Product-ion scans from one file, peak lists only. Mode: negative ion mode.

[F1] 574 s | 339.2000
74.0809:2 127.9525:2 154.8319:3 294.2276:3 339.2000:100

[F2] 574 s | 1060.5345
152.9958:22 281.2490:19 286.0423:18 337.3114:74 473.3032:58 842.5959:25 864.5826:100

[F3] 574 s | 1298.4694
96.9696:32 102.1252:8 198.9173:58 216.9282:100 314.9055:33 334.7641:10 388.3868:9 434.3202:9 649.8504:10 656.4294:9 820.3037:10 929.6913:9

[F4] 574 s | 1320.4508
96.9697:14 106.9349:9 187.1413:10 198.9180:23 203.9678:10 216.9292:41 232.0326:10 277.2450:11 300.8679:100 318.8770:99 336.8881:93 433.4050:11 730.5348:12

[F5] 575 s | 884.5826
78.9588:28 96.9696:100

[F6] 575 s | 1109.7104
78.9589:18 97.0232:14 152.9961:100 253.2179:15 319.2197:15 1051.6526:16 1109.6984:26

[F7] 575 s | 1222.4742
96.9697:10 129.9735:10 150.8805:11 198.9180:21 216.9287:49 300.8659:100 306.0856:11 318.8763:99 336.8869:53 411.3771:12 470.3192:12 688.9073:13 845.3823:14

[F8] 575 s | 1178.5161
96.9696:100 136.8405:9 176.9359:36 194.9467:50 722.0636:10 882.5092:11 884.5741:35

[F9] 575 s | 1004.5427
71.0051:8 78.9587:47 96.9698:82 198.9184:100 216.9288:55 268.7698:9 292.0545:9

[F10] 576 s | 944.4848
78.9586:21 96.9699:16 147.0074:10 152.9963:14 191.1367:11 241.0116:51 262.1930:12 279.2329:57 281.2494:24 283.2643:69 284.2671:12 307.2639:100 329.3927:11 349.3452:11 361.3117:43 362.3145:25 726.5444:68 806.3749:13 846.5010:14

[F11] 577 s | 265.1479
96.9601:29 191.5200:1 265.1483:100

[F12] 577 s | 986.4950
78.9586:17 96.9700:22 198.9177:11 216.9259:3 283.2639:36 305.2141:4 305.2491:100 477.1508:3 480.3132:6 499.8401:4 635.3900:3 768.5588:43 888.5157:18 888.6896:4

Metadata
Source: Homo sapiens
Acquired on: Thermo Q Exactive Orbitrap
Study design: Lipidomics of LNCaP AI prostate cancer cells, with THEM6 knockout clones studied against control cells. Runs are labelled T0, T1 and T7 across three independent experiments, and in positive and negative polarity.
This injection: strain: LNCaP AI; method: negative polarity, reversed-phase C18; material: LNCaP AI cells; extract: butanol-methanol (1:1); chromatography: Reversed phase; Acquity CSH C18 (100 x 2.1mm, 1.7um)
Dataset: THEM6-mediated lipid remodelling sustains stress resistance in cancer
